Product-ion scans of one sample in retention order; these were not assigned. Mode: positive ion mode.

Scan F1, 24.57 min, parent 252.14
mass/charge Relative
59.0502 5
98.9851 100
104.1078 52
173.0063 5
174.9926 8
223.9777 19
241.9885 22

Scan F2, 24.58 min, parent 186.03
mass/charge Relative
83.0867 5
88.0226 79
128.9542 7
163.0190 100
181.0294 99

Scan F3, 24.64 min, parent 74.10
mass/charge Relative
73.0851 10
74.0611 12
74.0975 100

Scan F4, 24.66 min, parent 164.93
mass/charge Relative
62.9828 12
101.0091 5
119.0194 21
124.0250 6
137.0303 5
142.0355 92
143.0363 5
160.0464 20
164.9308 100

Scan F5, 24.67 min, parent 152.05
mass/charge Relative
58.0663 13
59.0740 17
65.9065 1
88.1067 2
93.0709 1
134.1127 1
152.0479 100

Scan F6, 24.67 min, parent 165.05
mass/charge Relative
62.9828 18
101.9113 4
119.0192 39
124.0246 5
137.0305 7
142.0355 100
143.0366 7
160.0462 21

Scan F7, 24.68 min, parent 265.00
mass/charge Relative
223.9776 43
241.9883 100
256.0044 41

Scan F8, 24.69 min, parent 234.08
mass/charge Relative
63.0384 6
112.0741 16
128.9541 89
144.9935 100
219.2345 9
234.0767 100

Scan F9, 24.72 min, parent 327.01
mass/charge Relative
98.9851 100
174.9930 47
251.0008 21

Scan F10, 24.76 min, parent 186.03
mass/charge Relative
83.0866 5
88.0225 66
128.9541 6
163.0189 100
181.0295 90

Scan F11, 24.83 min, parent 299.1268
mass/charge Relative
85.8875 4
130.9389 36
140.9452 6
165.9934 5
187.0021 100
243.0649 11

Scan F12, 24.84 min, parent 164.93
mass/charge Relative
62.9828 14
119.0199 36
137.0299 14
142.0357 100
160.0462 21
164.9309 92

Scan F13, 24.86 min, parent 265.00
mass/charge Relative
223.9777 32
241.9882 100
256.0042 28

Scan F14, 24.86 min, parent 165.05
mass/charge Relative
62.9828 17
119.0197 42
124.0257 6
137.0301 5
142.0354 100
160.0459 20

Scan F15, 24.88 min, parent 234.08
mass/charge Relative
112.0738 22
128.9541 63
144.9934 66
149.0602 7
165.1809 6
193.1326 7
234.0774 100

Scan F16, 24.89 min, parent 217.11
mass/charge Relative
53.9146 4
63.9350 4
111.0450 25
130.0325 8
155.0707 57
173.0814 58
193.2000 5
200.1042 6
217.1073 100

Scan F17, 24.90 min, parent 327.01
mass/charge Relative
98.9850 100
174.9928 60
251.0011 22

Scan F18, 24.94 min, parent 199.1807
mass/charge Relative
69.0709 16
74.0975 100
100.0766 31
111.1176 23
175.9861 10
199.1815 79

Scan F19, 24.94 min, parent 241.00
mass/charge Relative
54.0293 4
54.0620 5
213.9928 20
216.1482 6
223.9792 9
232.0040 12
241.0040 100

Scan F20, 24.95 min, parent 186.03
mass/charge Relative
83.0864 5
88.0225 68
128.9539 6
130.9391 5
163.0188 88
181.0293 100

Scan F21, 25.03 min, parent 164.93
mass/charge Relative
62.9829 15
119.0195 22
124.0254 5
137.0303 6
142.0355 87
143.0366 5
160.0464 16
164.9310 100

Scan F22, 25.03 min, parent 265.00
mass/charge Relative
223.9777 46
241.9883 100
242.0126 5
256.0036 33

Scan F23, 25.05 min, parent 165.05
mass/charge Relative
61.9057 4
62.9828 25
119.0197 40
124.1271 7
137.0305 9
142.0357 100
160.0458 19

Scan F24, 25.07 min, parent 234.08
mass/charge Relative
65.0429 6
88.0223 11
112.0742 16
114.9014 6
128.9541 80
144.9936 77
149.0601 7
205.1226 10
223.2282 6
234.0767 100

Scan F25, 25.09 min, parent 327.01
mass/charge Relative
98.9850 100
174.9930 54
251.0019 17

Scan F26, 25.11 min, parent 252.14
mass/charge Relative
59.0503 4
98.9851 100
104.1078 63
132.1020 5
176.9901 5
223.9774 6
241.9888 20

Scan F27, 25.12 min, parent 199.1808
mass/charge Relative
69.0709 21
74.0974 100
100.0764 26
111.1175 26
175.9857 10
199.1814 76

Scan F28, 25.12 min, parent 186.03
mass/charge Relative
83.0867 10
88.0225 61
128.9540 5
163.0188 100
181.0293 96

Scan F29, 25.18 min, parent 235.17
mass/charge Relative
57.0710 3
78.9682 2
128.9539 31
144.9937 10
179.1066 2
185.0042 3
235.1699 100

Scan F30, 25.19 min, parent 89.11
mass/charge Relative
70.0662 79
71.0695 11
72.0455 64
72.0818 100

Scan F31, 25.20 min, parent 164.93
mass/charge Relative
62.9828 16
101.0091 4
103.1419 4
119.0197 26
124.0251 5
137.0297 4
142.0355 85
160.0459 17
164.9306 100

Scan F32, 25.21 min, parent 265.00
mass/charge Relative
223.9776 47
241.9881 98
256.0035 24
265.0039 100

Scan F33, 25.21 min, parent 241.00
mass/charge Relative
50.0791 18
74.0390 18
80.9557 20
179.8266 26
181.1280 21
213.9942 100
223.9781 86
232.0034 32

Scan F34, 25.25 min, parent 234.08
mass/charge Relative
112.0741 23
128.9539 73
137.1183 6
144.9935 77
158.0092 7
178.9396 8
179.1080 6
193.1317 6
205.1231 9
234.0775 100

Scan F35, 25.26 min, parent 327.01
mass/charge Relative
98.9850 100
174.9927 51
251.0014 14

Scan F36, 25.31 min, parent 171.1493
mass/charge Relative
72.0454 25
83.0864 5
89.0718 55
171.1498 100

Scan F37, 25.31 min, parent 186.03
mass/charge Relative
88.0225 66
163.0186 100
181.0294 93

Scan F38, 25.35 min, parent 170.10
mass/charge Relative
72.0454 41
83.0865 5
89.0719 89
170.0971 100

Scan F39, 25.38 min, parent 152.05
mass/charge Relative
58.0663 12
59.0740 18
123.8989 1
152.0479 100

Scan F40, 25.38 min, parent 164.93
mass/charge Relative
62.9828 12
119.0198 28
124.0251 8
137.0301 5
142.0354 88
160.0462 15
164.9309 100

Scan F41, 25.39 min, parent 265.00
mass/charge Relative
223.9781 36
241.9884 100
256.0038 29

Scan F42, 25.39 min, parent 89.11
mass/charge Relative
70.0662 74
71.0696 7
72.0454 56
72.0818 100

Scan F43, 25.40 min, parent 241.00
mass/charge Relative
83.0251 20
203.1774 19
209.0705 20
213.9935 100
232.0039 44

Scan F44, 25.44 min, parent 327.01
mass/charge Relative
98.9850 100
174.9929 47
251.0004 13

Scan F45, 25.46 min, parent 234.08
mass/charge Relative
71.9445 6
112.0739 25
128.9542 76
144.9937 70
149.0599 7
175.8595 6
186.9484 6
189.0932 5
205.1234 7
234.0773 100

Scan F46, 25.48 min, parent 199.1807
mass/charge Relative
69.0710 17
74.0975 100
100.0765 28
111.1176 23
175.9863 13
199.1816 65

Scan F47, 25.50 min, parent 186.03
mass/charge Relative
83.0865 9
88.0225 47
128.9543 4
163.0189 100
181.0294 79

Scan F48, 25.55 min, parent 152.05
mass/charge Relative
58.0663 12
59.0741 20
88.1067 1
97.0775 1
128.0324 1
134.1124 1
152.0479 100

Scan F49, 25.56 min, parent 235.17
mass/charge Relative
60.9126 2
112.0736 3
128.9542 45
144.9936 4
179.1074 4
235.1702 100

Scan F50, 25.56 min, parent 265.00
mass/charge Relative
223.9774 45
241.9645 4
241.9885 100
256.0037 32

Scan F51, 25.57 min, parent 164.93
mass/charge Relative
62.9828 17
119.0199 34
124.0245 5
137.0300 6
142.0356 92
160.0463 19
164.9308 100

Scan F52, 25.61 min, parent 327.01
mass/charge Relative
98.9851 100
174.9929 54
251.0020 20

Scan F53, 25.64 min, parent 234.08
mass/charge Relative
70.9519 5
71.0055 5
128.9542 100
144.9936 68
205.1228 11
212.0206 7
234.0766 83

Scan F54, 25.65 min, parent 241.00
mass/charge Relative
128.9269 20
167.1263 17
213.9934 100
223.9781 42
227.7659 20
232.0045 27

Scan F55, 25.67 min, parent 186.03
mass/charge Relative
88.0225 70
128.9545 5
163.0188 100
181.0294 92

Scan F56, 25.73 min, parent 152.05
mass/charge Relative
58.0663 13
59.0741 19
88.1065 1
140.9327 1
152.0479 100

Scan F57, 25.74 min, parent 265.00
mass/charge Relative
223.9779 48
241.9883 100
256.0045 36

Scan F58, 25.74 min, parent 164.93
mass/charge Relative
62.9828 7
119.0195 31
137.0303 6
137.0607 4
142.0355 91
160.0462 17
164.9311 100

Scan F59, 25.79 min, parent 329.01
mass/charge Relative
98.9851 100
174.9928 34
176.9900 15
251.0017 4
252.9986 5

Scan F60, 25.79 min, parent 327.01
mass/charge Relative
98.9851 100
174.9930 65
251.0004 20

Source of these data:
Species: Mesorhizobium_sp
Mass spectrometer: Q Exactive
Preparation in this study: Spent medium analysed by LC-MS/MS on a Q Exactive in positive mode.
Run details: strain: URHA0056; treatment: bacterial isolate incubation in plant exudates; material: spent medium; method: Q Exactive, positive mode, LC-MS/MS
Project: Avena isolates exudates uptake
Keywords: Avena, isolates, exudates, uptake
